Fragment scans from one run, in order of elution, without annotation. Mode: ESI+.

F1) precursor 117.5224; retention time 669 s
76.926 <0.50>, 95.949 <0.60>, 105.016 <1.00>, 112.953 <0.45>

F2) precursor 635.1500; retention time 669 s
87.044 <0.03>, 184.886 <0.04>, 206.978 <0.02>, 225.041 <0.04>, 226.072 <0.05>, 227.059 <0.03>, 243.067 <0.03>, 266.819 <0.03>, 269.000 <0.03>, 285.821 <0.03>, 287.020 <0.03>, 300.076 <0.03>, 301.055 <0.03>, 311.898 <0.03>, 339.300 <0.05>, 342.752 <0.03>, 357.076 <0.06>, 358.054 <0.03>, 358.077 <0.04>, 372.091 <0.03>, 373.097 <0.05>, 375.058 <0.03>, 376.323 <0.02>, 420.716 <0.03>, 431.266 <0.03>, 432.751 <0.03>, 515.436 <0.04>, 550.615 <0.03>, 564.654 <0.04>, 597.025 <0.04>, 611.678 <0.03>, 629.978 <0.03>, 632.995 <0.05>, 633.073 <0.05>, 633.151 <1.00>, 635.157 <0.30>

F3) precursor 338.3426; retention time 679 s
90.980 <0.11>, 93.071 <0.08>, 94.132 <0.13>, 95.086 <0.06>, 109.100 <0.11>, 110.107 <0.07>, 112.119 <0.10>, 119.988 <0.07>, 121.105 <0.10>, 125.097 <0.11>, 153.127 <0.11>, 160.911 <0.10>, 171.167 <0.10>, 184.174 <0.09>, 185.875 <0.11>, 195.176 <0.08>, 199.868 <0.07>, 212.195 <0.08>, 254.288 <0.10>, 272.898 <0.09>, 303.288 <0.05>, 304.311 <0.10>, 308.832 <0.10>, 309.902 <0.09>, 321.309 <0.11>, 326.880 <0.10>, 332.846 <0.08>, 338.339 <1.00>

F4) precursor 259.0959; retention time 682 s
131.092 <0.09>, 145.984 <0.04>, 149.083 <0.06>, 162.066 <0.05>, 171.085 <0.04>, 172.001 <0.07>, 177.004 <0.06>, 183.046 <0.07>, 189.054 <0.04>, 200.926 <0.04>, 201.055 <0.05>, 203.029 <0.07>, 205.047 <0.15>, 210.878 <0.05>, 213.054 <0.07>, 217.042 <0.07>, 217.089 <0.05>, 227.071 <0.12>, 229.046 <0.13>, 230.053 <0.10>, 231.082 <0.07>, 234.899 <0.09>, 235.895 <0.06>, 243.065 <0.05>, 244.073 <0.10>, 248.915 <0.03>, 254.217 <0.09>, 259.099 <1.00>

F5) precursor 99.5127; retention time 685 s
79.001 <0.72>, 88.004 <0.86>, 88.998 <0.33>, 97.011 <1.00>, 98.003 <0.73>

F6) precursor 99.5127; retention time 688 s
88.004 <0.21>, 96.990 <0.08>, 97.010 <1.00>, 98.008 <0.22>

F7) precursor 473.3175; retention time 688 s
78.061 <0.02>, 97.098 <0.01>, 173.035 <0.05>, 209.911 <0.01>, 229.101 <0.03>, 232.066 <0.02>, 233.048 <0.02>, 249.004 <0.01>, 249.068 <0.44>, 250.070 <0.05>, 283.060 <0.01>, 293.219 <0.02>, 302.793 <0.02>, 305.014 <0.02>, 305.131 <0.37>, 306.082 <0.01>, 306.132 <0.03>, 326.170 <0.02>, 331.973 <0.02>, 334.811 <0.01>, 361.195 <0.98>, 362.126 <0.01>, 362.196 <0.19>, 388.677 <0.02>, 389.788 <0.01>, 409.750 <0.01>, 414.253 <0.02>, 416.666 <0.01>, 417.257 <0.40>, 418.260 <0.19>, 419.266 <0.02>, 424.729 <0.01>, 432.921 <0.03>, 453.418 <0.01>, 458.060 <0.01>, 473.318 <1.00>

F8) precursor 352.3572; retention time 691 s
83.071 <0.09>, 97.101 <0.05>, 100.076 <0.10>, 115.962 <0.05>, 138.128 <0.08>, 164.908 <0.06>, 176.136 <0.03>, 254.217 <0.05>, 267.089 <0.06>, 275.712 <0.07>, 302.826 <0.03>, 310.007 <0.10>, 326.818 <0.05>, 334.345 <0.08>, 352.358 <1.00>

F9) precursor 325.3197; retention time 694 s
83.088 <0.02>, 85.101 <0.02>, 124.089 <0.01>, 193.158 <0.02>, 210.884 <0.01>, 212.878 <0.03>, 215.886 <0.03>, 228.883 <0.03>, 229.055 <0.01>, 233.900 <0.02>, 234.919 <0.02>, 236.888 <0.02>, 238.057 <0.02>, 238.877 <0.02>, 239.877 <0.02>, 241.053 <0.01>, 243.878 <0.01>, 243.906 <0.02>, 258.881 <0.01>, 259.111 <0.01>, 261.894 <0.07>, 263.899 <0.02>, 271.099 <0.03>, 279.904 <0.06>, 280.897 <0.02>, 281.900 <0.04>, 283.214 <0.01>, 284.163 <0.02>, 284.238 <0.02>, 284.294 <1.00>, 284.911 <0.03>, 285.297 <0.21>, 286.307 <0.01>, 294.077 <0.01>, 297.080 <0.01>, 302.292 <0.02>

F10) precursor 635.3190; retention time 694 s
288.318 <0.01>, 417.204 <0.01>, 431.198 <0.03>, 432.195 <0.01>, 433.202 <0.02>, 433.240 <0.02>, 434.250 <0.01>, 446.213 <0.02>, 447.216 <0.06>, 448.221 <0.02>, 459.217 <0.02>, 460.223 <0.05>, 461.232 <0.07>, 462.243 <0.03>, 463.201 <0.01>, 489.252 <0.01>, 491.248 <0.01>, 500.504 <0.01>, 505.224 <0.01>, 515.243 <0.02>, 519.239 <0.01>, 533.258 <0.05>, 534.285 <0.01>, 535.260 <0.01>, 535.307 <0.01>, 555.921 <0.01>, 559.448 <0.01>, 561.285 <0.14>, 562.291 <0.04>, 563.295 <0.11>, 564.320 <0.03>, 593.322 <0.01>, 608.287 <0.01>, 621.316 <0.02>, 624.793 <0.01>, 635.321 <1.00>

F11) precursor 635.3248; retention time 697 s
107.964 <0.02>, 142.940 <0.02>, 181.093 <0.02>, 184.894 <0.02>, 189.161 <0.02>, 196.000 <0.02>, 284.814 <0.02>, 331.759 <0.02>, 337.262 <0.02>, 342.992 <0.02>, 355.155 <0.02>, 405.196 <0.02>, 422.803 <0.02>, 432.192 <0.02>, 433.202 <0.02>, 434.244 <0.03>, 447.217 <0.03>, 448.210 <0.02>, 460.164 <0.02>, 461.217 <0.03>, 467.735 <0.02>, 473.244 <0.04>, 475.267 <0.02>, 490.214 <0.02>, 496.444 <0.02>, 501.216 <0.02>, 515.247 <0.02>, 517.268 <0.02>, 519.235 <0.03>, 533.253 <0.05>, 533.312 <0.02>, 561.286 <0.13>, 562.288 <0.11>, 563.297 <0.04>, 564.309 <0.02>, 635.323 <1.00>

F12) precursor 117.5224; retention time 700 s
74.937 <0.43>, 76.925 <0.67>, 112.955 <1.00>

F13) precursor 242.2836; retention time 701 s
85.099 <0.08>, 173.160 <0.09>, 177.049 <0.10>, 189.050 <0.13>, 196.935 <0.08>, 207.874 <0.08>, 211.076 <0.10>, 215.118 <0.10>, 233.904 <0.08>, 235.884 <0.10>, 242.281 <1.00>

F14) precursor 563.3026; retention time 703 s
80.946 <0.04>, 139.977 <0.05>, 154.923 <0.04>, 180.890 <0.05>, 222.115 <0.04>, 223.140 <0.03>, 385.729 <0.04>, 386.734 <0.03>, 390.756 <0.05>, 405.743 <0.04>, 418.165 <0.04>, 419.132 <0.04>, 419.152 <0.05>, 419.225 <0.11>, 420.219 <0.04>, 425.812 <0.04>, 433.210 <0.04>, 434.237 <0.04>, 435.253 <0.03>, 436.727 <0.04>, 447.212 <0.11>, 447.251 <0.03>, 507.264 <0.04>, 512.116 <0.05>, 519.839 <0.04>, 520.253 <0.05>, 524.866 <0.04>, 535.268 <0.09>, 535.301 <0.16>, 536.305 <0.03>, 539.307 <0.04>, 540.990 <0.05>, 549.283 <0.04>, 561.323 <0.06>, 561.397 <0.04>, 563.308 <1.00>

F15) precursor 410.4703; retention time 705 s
109.096 <0.11>, 128.941 <0.07>, 155.179 <0.09>, 158.980 <0.09>, 161.039 <0.05>, 204.942 <0.07>, 206.890 <0.09>, 208.037 <0.10>, 210.900 <0.08>, 217.138 <0.06>, 226.064 <0.08>, 242.262 <0.07>, 272.879 <0.06>, 291.747 <0.08>, 343.809 <0.09>, 347.018 <0.11>, 356.345 <0.06>, 394.341 <0.07>, 408.131 <0.09>, 408.313 <0.08>, 408.408 <0.06>, 410.475 <1.00>

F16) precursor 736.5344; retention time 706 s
140.064 <0.12>, 184.080 <0.12>, 190.900 <0.13>, 191.127 <0.08>, 203.125 <0.10>, 236.936 <0.09>, 258.140 <0.08>, 264.173 <0.06>, 331.038 <0.07>, 352.802 <0.08>, 386.736 <0.08>, 389.775 <0.08>, 424.730 <0.08>, 437.775 <0.07>, 453.222 <0.08>, 498.652 <0.06>, 523.617 <0.06>, 530.960 <0.09>, 586.638 <0.06>, 598.496 <0.07>, 611.475 <0.07>, 627.559 <0.06>, 631.613 <0.12>, 638.577 <0.10>, 646.613 <0.07>, 652.576 <0.09>, 657.600 <0.10>, 670.599 <0.08>, 672.700 <0.07>, 686.715 <0.09>, 719.473 <0.06>, 727.829 <0.06>, 733.484 <0.06>, 733.747 <0.07>, 734.555 <0.08>, 736.528 <1.00>

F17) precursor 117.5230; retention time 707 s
76.933 <1.00>, 94.928 <0.64>, 94.945 <0.51>, 95.950 <0.56>

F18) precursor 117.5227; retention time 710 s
76.935 <0.43>, 104.938 <1.00>, 115.967 <0.59>

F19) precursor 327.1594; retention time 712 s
115.964 <0.13>, 116.972 <0.14>, 143.096 <0.11>, 175.066 <0.07>, 183.085 <0.08>, 184.033 <0.09>, 203.035 <0.11>, 204.893 <0.07>, 216.908 <0.08>, 222.864 <0.14>, 224.115 <0.11>, 226.248 <0.08>, 228.888 <0.07>, 230.874 <0.11>, 232.868 <0.07>, 233.897 <0.11>, 238.878 <0.07>, 243.063 <0.18>, 243.883 <0.21>, 253.898 <0.07>, 256.888 <0.07>, 256.922 <0.09>, 257.115 <0.13>, 261.894 <0.23>, 262.896 <0.17>, 263.896 <0.24>, 271.097 <0.24>, 279.908 <0.10>, 280.898 <0.08>, 282.069 <0.07>, 286.900 <0.08>, 297.109 <0.14>, 311.120 <0.08>, 325.269 <0.08>, 325.344 <0.07>, 327.156 <1.00>

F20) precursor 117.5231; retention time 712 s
74.937 <1.00>, 76.928 <0.71>, 85.039 <0.89>, 94.945 <0.68>, 107.018 <0.47>, 112.946 <0.29>

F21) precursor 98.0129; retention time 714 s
97.008 <1.00>, 97.076 <0.73>, 98.012 <0.26>, 98.073 <0.19>

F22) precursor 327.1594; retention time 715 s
90.974 <0.17>, 109.064 <0.14>, 117.963 <0.12>, 171.136 <0.18>, 210.887 <0.13>, 211.075 <0.10>, 215.887 <0.15>, 216.903 <0.11>, 220.873 <0.13>, 228.892 <0.11>, 230.869 <0.20>, 232.867 <0.18>, 233.901 <0.17>, 235.900 <0.22>, 236.913 <0.11>, 237.897 <0.15>, 238.863 <0.16>, 239.063 <0.21>, 239.877 <0.15>, 241.048 <0.14>, 253.087 <0.15>, 255.153 <0.12>, 259.097 <0.12>, 261.895 <0.47>, 263.895 <0.16>, 266.134 <0.11>, 269.926 <0.15>, 271.095 <0.29>, 279.901 <0.52>, 281.903 <0.12>, 284.910 <0.21>, 297.124 <0.17>, 298.119 <0.12>, 324.974 <0.12>, 325.343 <0.14>, 327.162 <1.00>

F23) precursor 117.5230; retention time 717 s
77.928 <0.83>, 94.943 <0.95>, 104.934 <0.62>, 112.949 <0.67>, 115.898 <1.00>

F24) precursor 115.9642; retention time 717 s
92.949 <0.07>, 115.964 <1.00>

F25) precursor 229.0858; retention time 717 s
80.934 <0.06>, 83.087 <0.08>, 126.055 <0.11>, 135.972 <0.03>, 137.109 <0.13>, 147.040 <0.05>, 155.975 <0.06>, 165.961 <0.05>, 168.930 <0.08>, 168.984 <0.08>, 181.978 <0.18>, 186.954 <0.05>, 186.978 <0.06>, 187.042 <0.16>, 202.042 <0.05>, 213.040 <0.12>, 214.064 <0.19>, 229.088 <1.00>

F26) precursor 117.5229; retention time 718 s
76.934 <1.00>, 94.940 <0.18>

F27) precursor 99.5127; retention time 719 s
92.920 <0.12>, 97.011 <1.00>, 97.497 <0.06>, 98.010 <0.14>, 99.513 <0.51>

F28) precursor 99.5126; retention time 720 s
75.947 <0.11>, 88.002 <0.09>, 89.002 <0.20>, 97.009 <1.00>, 97.908 <0.07>, 98.008 <0.25>

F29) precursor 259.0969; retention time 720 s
90.979 <0.04>, 127.114 <0.04>, 161.052 <0.04>, 162.040 <0.04>, 171.032 <0.05>, 173.062 <0.04>, 176.044 <0.03>, 184.106 <0.05>, 189.049 <0.04>, 199.077 <0.04>, 200.103 <0.03>, 201.006 <0.05>, 201.103 <0.05>, 202.027 <0.08>, 203.035 <0.05>, 204.065 <0.04>, 205.018 <0.04>, 205.045 <0.07>, 205.882 <0.03>, 210.889 <0.04>, 213.058 <0.04>, 217.093 <0.05>, 219.065 <0.06>, 223.875 <0.04>, 227.074 <0.08>, 228.894 <0.04>, 229.051 <0.24>, 230.057 <0.05>, 235.895 <0.07>, 243.058 <0.06>, 243.105 <0.07>, 243.879 <0.07>, 252.914 <0.05>, 253.893 <0.07>, 259.094 <1.00>

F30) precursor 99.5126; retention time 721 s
88.005 <0.96>, 92.954 <0.24>, 97.008 <1.00>

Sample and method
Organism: Citrus sinensis
MS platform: maXis 4G
Preparation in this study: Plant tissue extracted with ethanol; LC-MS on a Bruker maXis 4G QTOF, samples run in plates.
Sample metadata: strain: Hamlin; hlb disease rating: 3; genotype: rootstock: Swingle; health: Sick; material: Leaf
Dataset: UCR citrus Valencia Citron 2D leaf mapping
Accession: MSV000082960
